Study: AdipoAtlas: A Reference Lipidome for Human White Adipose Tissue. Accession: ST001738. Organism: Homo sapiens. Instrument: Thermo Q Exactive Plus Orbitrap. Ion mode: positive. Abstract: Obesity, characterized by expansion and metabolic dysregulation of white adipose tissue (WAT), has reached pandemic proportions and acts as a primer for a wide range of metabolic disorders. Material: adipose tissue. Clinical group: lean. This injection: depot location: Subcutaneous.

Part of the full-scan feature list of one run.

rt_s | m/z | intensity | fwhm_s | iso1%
138 | 103.956 | 6.1e6 | 4 | -
138 | 118.065 | 1.8e6 | 12 | -
140 | 149.023 | 1.7e6 | 8 | -
141 | 144.982 | 2.4e7 | 3 | -
141 | 103.132 | 1.3e7 | 2 | -
142 | 215.089 | 1.8e6 | 10 | -
142 | 158.027 | 1.8e7 | 4 | -
142 | 118.087 | 3.0e6 | 10 | -
144 | 103.956 | 5.8e6 | 2 | -
144 | 216.085 | 1.0e7 | 4 | -
147 | 144.982 | 2.2e7 | 3 | -
148 | 141.000 | 6.1e6 | 14 | -
150 | 158.027 | 1.9e7 | 5 | 7
150 | 103.956 | 5.8e6 | 8 | -
150 | 214.084 | 1.8e6 | 20 | -
150 | 215.089 | 1.7e6 | 7 | -
151 | 216.085 | 1.0e7 | 4 | -
152 | 146.980 | 1.0e7 | 19 | -
153 | 144.982 | 2.3e7 | 4 | -
153 | 158.027 | 1.7e7 | 4 | -
153 | 149.023 | 1.9e6 | 7 | -
153 | 216.085 | 9.7e6 | 3 | -
155 | 105.954 | 2.6e6 | 4 | -
155 | 199.189 | 1.8e6 | 11 | -
156 | 118.065 | 1.7e6 | 3 | -
156 | 103.956 | 5.3e6 | 3 | -
157 | 144.982 | 2.2e7 | 7 | -
159 | 100.076 | 3.6e6 | 30 | -
159 | 103.956 | 5.3e6 | 7 | -
160 | 214.084 | 1.6e6 | 11 | -
161 | 103.132 | 1.3e7 | 15 | -
164 | 141.000 | 6.0e6 | 5 | -
164 | 406.329 | 4.7e6 | 32 | -
165 | 146.980 | 1.0e7 | 24 | -
165 | 103.956 | 5.1e6 | 4 | -
165 | 384.347 | 4.5e6 | 34 | -
166 | 158.027 | 1.9e7 | 8 | 7
166 | 422.303 | 2.1e6 | 31 | 28
166 | 118.087 | 2.7e6 | 9 | -
166 | 105.954 | 2.6e6 | 8 | -
167 | 103.132 | 1.2e7 | 3 | -
167 | 118.065 | 1.8e6 | 11 | -
168 | 141.000 | 5.9e6 | 4 | -
169 | 214.085 | 1.7e6 | 8 | -
169 | 149.023 | 1.7e6 | 5 | -
170 | 158.027 | 1.9e7 | 5 | 6
170 | 103.956 | 5.1e6 | 4 | -
174 | 144.982 | 2.1e7 | 4 | -
174 | 149.023 | 1.6e6 | 3 | -
175 | 103.956 | 5.1e6 | 4 | -
176 | 100.076 | 3.6e6 | 18 | -
177 | 353.266 | 5.8e6 | 7 | 23
177 | 215.089 | 1.7e6 | 11 | -
177 | 369.240 | 1.7e6 | 7 | 22
177 | 103.956 | 5.0e6 | 3 | -
177 | 105.954 | 2.2e6 | 5 | -
178 | 214.084 | 1.8e6 | 10 | -
179 | 118.087 | 2.9e6 | 6 | -
180 | 118.065 | 1.9e6 | 13 | -
181 | 158.027 | 1.8e7 | 4 | -
181 | 103.956 | 4.7e6 | 3 | -
182 | 118.087 | 2.7e6 | 6 | -
183 | 214.084 | 1.7e6 | 15 | -
184 | 105.954 | 2.2e6 | 6 | -
185 | 144.982 | 1.9e7 | 3 | -
185 | 103.956 | 5.1e6 | 8 | -
185 | 158.027 | 1.9e7 | 3 | -
185 | 216.086 | 1.1e7 | 34 | -
185 | 146.980 | 8.8e6 | 3 | -
185 | 228.196 | 2.2e6 | 15 | 13
185 | 199.189 | 1.7e6 | 5 | 8
186 | 103.132 | 1.3e7 | 4 | -
186 | 144.982 | 1.9e7 | 2 | -
187 | 118.087 | 2.8e6 | 7 | -
187 | 158.027 | 1.9e7 | 2 | -
189 | 216.086 | 1.1e7 | 45 | -
191 | 118.065 | 1.8e6 | 11 | -
192 | 144.982 | 1.9e7 | 3 | -
192 | 146.980 | 8.9e6 | 9 | -
192 | 105.954 | 2.2e6 | 12 | -
193 | 382.368 | 1.9e6 | 7 | 23
194 | 149.023 | 1.7e6 | 13 | -
194 | 118.065 | 1.7e6 | 4 | -
195 | 141.000 | 6.3e6 | 16 | -
195 | 144.982 | 1.8e7 | 9 | -
195 | 100.076 | 3.6e6 | 7 | -
195 | 118.087 | 2.9e6 | 13 | -
196 | 146.980 | 8.8e6 | 4 | -
197 | 422.303 | 1.8e6 | 74 | -
198 | 199.189 | 1.7e6 | 2 | 8
199 | 100.076 | 3.5e6 | 4 | -
199 | 199.189 | 1.8e6 | 5 | 7
199 | 164.013 | 1.6e6 | 49 | -
201 | 226.952 | 1.7e6 | 16 | -
202 | 406.329 | 3.8e6 | 204 | -
202 | 105.954 | 2.2e6 | 8 | -
202 | 214.084 | 1.8e6 | 9 | -
203 | 141.000 | 6.1e6 | 9 | -
204 | 144.982 | 1.8e7 | 6 | -
205 | 215.089 | 1.8e6 | 31 | -
